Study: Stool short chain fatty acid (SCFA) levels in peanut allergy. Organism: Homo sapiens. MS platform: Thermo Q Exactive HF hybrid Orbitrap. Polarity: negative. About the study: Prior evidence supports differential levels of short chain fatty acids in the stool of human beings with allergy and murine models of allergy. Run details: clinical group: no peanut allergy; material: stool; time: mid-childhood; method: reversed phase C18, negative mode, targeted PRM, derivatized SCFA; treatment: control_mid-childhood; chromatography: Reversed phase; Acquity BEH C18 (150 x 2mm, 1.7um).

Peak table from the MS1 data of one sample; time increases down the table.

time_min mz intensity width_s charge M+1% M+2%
7.66 365.8889 4.6e3 3 - - -
7.66 179.0342 7.2e3 29 - - -
7.66 284.9246 4.8e3 45 - - -
7.67 160.9818 3.8e3 14 - - -
7.67 164.8946 3.6e3 6 - - -
7.68 356.9241 4.0e3 5 - - -
7.68 244.8879 3.6e3 4 - - -
7.69 196.8846 4.3e3 25 - - -
7.69 343.8936 4.9e3 15 - - -
7.69 341.9056 3.6e3 5 - - -
7.70 157.8715 7.4e3 7 - - -
7.70 377.8670 4.5e3 24 - - -
7.70 210.9831 4.1e3 21 - - -
7.70 170.8324 3.8e3 11 - - -
7.71 207.9755 3.6e3 5 - - -
7.71 364.1880 1.8e4 3 1 20 -
7.71 296.9814 4.6e3 36 - - -
7.71 289.0930 4.3e3 7 - - -
7.71 222.9833 3.6e3 19 - - -
7.71 478.1808 3.6e3 1 - - -
7.72 181.0154 5.0e3 11 - - -
7.72 354.8954 4.0e3 6 - - -
7.72 182.8959 4.0e3 13 - - -
7.72 173.1175 3.9e3 8 - - -
7.73 189.1126 5.1e3 22 - - -
7.73 264.9093 3.8e3 3 - - -
7.74 395.9613 3.8e3 8 - - -
7.74 213.1127 4.6e3 23 - - -
7.74 242.8744 3.8e3 7 - - -
7.75 287.0445 5.6e3 3 - - -
7.75 154.0136 4.6e3 30 - - -
7.75 222.0516 3.9e3 5 - - -
7.75 266.0783 2.0e4 3 - - -
7.75 209.8333 4.5e3 24 - - -
7.75 241.0386 4.4e3 1 - - -
7.76 379.1764 5.1e3 2 - - -
7.76 216.0128 4.1e3 2 - - -
7.76 322.8930 3.7e3 24 - - -
7.76 376.1628 5.9e3 2 - - -
7.76 315.1813 4.6e3 2 - - -
7.77 235.9904 8.3e3 3 - - -
7.77 354.8956 3.8e3 3 - - -
7.77 420.2144 3.7e3 2 - - -
7.77 300.0627 4.3e3 2 - - -
7.77 283.0684 3.9e3 3 - - -
7.77 334.8806 3.6e3 1 - - -
7.78 334.0658 1.2e4 4 - - -
7.78 390.8744 3.8e3 24 - - -
7.78 263.8894 3.7e3 3 - - -
7.78 256.0494 3.6e3 2 - - -
7.78 364.1418 4.5e3 2 - - -
7.78 180.8119 4.5e3 8 - - -
7.78 185.0424 4.5e3 42 - - -
7.78 265.1479 4.4e3 3 - - -
7.78 183.9124 5.4e3 56 - - -
7.78 254.9055 4.6e3 61 - - -
7.79 307.8749 4.5e3 3 - - -
7.79 199.9391 4.1e3 10 - - -
7.79 287.9126 4.0e3 21 - - -
7.80 309.8563 7.5e3 64 - - -
7.80 297.0802 4.0e3 11 - - -
7.80 198.9659 3.7e3 3 - - -
7.80 157.8714 7.0e3 4 - - -
7.80 171.1018 7.0e3 28 - - -
7.80 196.9755 6.7e3 64 - - -
7.81 424.8182 6.6e3 64 - - -
7.81 314.8739 5.2e3 42 - - -
7.81 391.8969 3.8e3 17 - - -
7.82 244.8879 3.7e3 9 - - -
7.83 193.0500 4.2e3 10 - - -
7.83 157.8713 5.8e3 2 - - -
7.83 257.1394 5.6e3 26 - - -
7.83 222.9058 4.2e3 5 - - -
7.83 159.8859 3.7e3 12 - - -
7.83 365.8891 4.5e3 2 - - -
7.84 355.8616 3.6e3 3 - - -
7.84 261.8509 1.8e4 67 - - -
7.84 230.8995 6.3e3 63 - - -
7.84 181.0154 5.1e3 14 - - -
7.84 191.9309 4.0e3 2 - - -
7.84 171.8308 3.7e3 2 - - -
7.85 235.9898 9.2e3 7 - - -
7.85 280.8983 6.5e3 32 - - -
7.86 171.8308 3.8e3 3 - - -
7.86 179.0706 3.6e3 24 - - -
7.86 363.8694 5.2e3 63 - - -
7.86 229.1442 4.7e3 57 - - -
7.86 181.9167 3.8e3 33 - - -
7.87 182.8992 9.7e3 64 - - -
7.87 288.9531 4.9e3 60 - - -
7.87 168.9802 3.8e3 11 - - -
7.87 157.8712 5.6e3 2 - - -
7.88 387.1147 4.3e3 14 - - -
7.89 323.9092 6.3e3 63 - - -
7.89 308.1444 1.5e4 3 - - -
7.89 354.8959 4.2e3 6 - - -
7.89 198.9660 3.6e3 6 - - -
7.90 394.0867 1.1e4 3 - - -
7.90 341.1428 6.5e3 16 - - -
7.90 313.0982 6.0e3 2 - - -
7.90 364.0956 2.4e4 3 - - -
7.90 305.1256 1.1e4 3 - - -
7.90 286.0793 6.3e3 2 - - -
7.90 157.8707 5.7e3 6 - - -
7.90 329.1065 4.8e3 5 - - -
7.90 316.0705 4.5e3 3 - - -
7.90 387.0561 3.8e3 2 - - -
7.90 343.0895 6.7e3 3 - - -
7.91 273.0631 2.1e4 3 - - -
7.91 357.1378 9.6e3 13 - - -
7.91 436.8771 7.4e3 36 - - -
7.91 191.9303 3.7e3 5 - - -
7.91 307.8750 3.7e3 7 - - -
7.91 196.8942 3.6e3 18 - - -
7.92 205.8391 1.2e4 58 - - -
7.92 223.0948 9.0e3 9 - - -
7.92 235.8631 7.8e3 1 - - -
7.92 310.0794 6.3e3 3 - - -
7.92 283.0604 5.0e3 3 - - -
7.92 181.0440 4.2e3 9 - - -
7.92 171.8311 4.1e3 8 - - -
7.92 361.0767 2.4e4 3 1 18 -
7.92 235.9900 9.3e3 6 - - -
7.93 377.8437 5.1e3 61 - - -
7.93 327.1273 1.2e4 9 - - -
7.93 320.9036 6.6e3 44 - - -
7.94 267.8479 5.8e3 61 - - -
7.94 168.0294 4.3e3 27 - - -
7.94 318.9521 3.6e3 18 - - -
7.94 388.8786 4.8e3 1 - - -
7.94 444.8911 4.3e3 39 - - -
7.94 180.9228 4.3e3 22 - - -
7.95 357.1743 6.8e3 9 - - -
7.95 191.9312 4.0e3 3 - - -
7.96 164.8946 3.9e3 12 - - -
7.96 173.9956 2.0e4 4 - - -
7.96 174.9961 6.5e3 14 - - -
7.96 400.0763 5.8e3 3 - - -
7.96 237.9073 4.6e3 38 - - -
7.96 215.0920 3.6e3 3 - - -
7.97 286.0833 1.7e4 3 - - -
7.97 184.0243 1.6e4 3 - - -
7.97 206.0066 1.5e4 3 - - -
7.97 328.9476 5.6e3 3 - - -
7.97 154.9318 5.0e3 40 - - -
7.97 218.9699 4.7e3 56 - - -
7.97 201.0147 4.4e3 3 - - -
7.97 266.9477 4.2e3 3 - - -
7.97 393.1719 3.9e3 2 - - -
7.97 175.9925 6.8e3 4 - - -
7.97 332.0889 6.8e3 3 - - -
7.97 338.0090 4.8e3 2 - - -
7.97 438.8739 4.6e3 21 - - -
7.98 329.1429 3.7e3 4 - - -
7.98 341.9056 3.6e3 7 - - -
7.99 316.9628 5.3e3 2 - - -
7.99 209.8333 3.7e3 4 - - -
7.99 334.0658 4.1e3 2 - - -
8.00 265.8509 7.5e3 63 - - -
8.00 242.8745 4.9e3 14 - - -
8.00 306.1097 3.7e3 2 - - -
8.00 184.8949 3.6e3 6 - - -
8.01 370.8864 7.1e3 64 - - -
8.01 169.0497 3.9e3 2 - - -
8.01 264.9093 3.8e3 15 - - -
8.02 229.1317 1.7e4 1 - - -
8.02 248.9093 4.4e3 30 - - -
8.02 248.0675 4.2e3 1 - - -
8.02 185.0061 3.6e3 4 - - -
8.02 286.9698 3.6e3 4 - - -
8.02 185.0812 1.1e4 5 - - -
8.02 189.9204 7.2e3 44 - - -
8.02 157.8715 7.0e3 9 - - -
8.02 273.9233 6.0e3 63 - - -
8.02 160.9346 5.4e3 34 - - -
8.02 257.8191 4.3e3 2 - - -
8.02 174.9256 3.8e3 12 - - -
8.02 343.8936 3.6e3 4 - - -
8.02 253.0692 3.6e3 2 - - -
8.03 329.8385 8.0e3 44 - - -
8.03 376.1516 9.9e3 2 - - -
8.03 180.8121 4.6e3 8 - - -
8.04 196.9212 8.7e3 64 - - -
8.04 427.8583 6.6e3 2 - - -
8.04 265.1479 4.6e3 14 - - -
8.04 229.1318 2.3e4 2 - - -
8.04 185.9154 1.1e4 14 - - -
8.04 235.9909 8.4e3 2 - - -
8.04 359.8712 8.0e3 10 - - -
8.04 376.9036 7.5e3 65 - - -
8.04 159.1017 6.5e3 14 - - -
8.04 300.0990 5.9e3 2 - - -
8.05 369.9057 8.5e3 14 - - -
8.05 199.0970 8.2e3 13 - - -
8.05 355.1586 6.3e3 3 - - -
8.05 342.1189 5.8e3 2 - - -
8.05 181.0160 4.9e3 2 - - -
8.05 374.9064 2.0e4 134 - - -
8.05 232.7632 1.5e4 2 - - -
8.07 395.0198 2.1e4 5 - - -
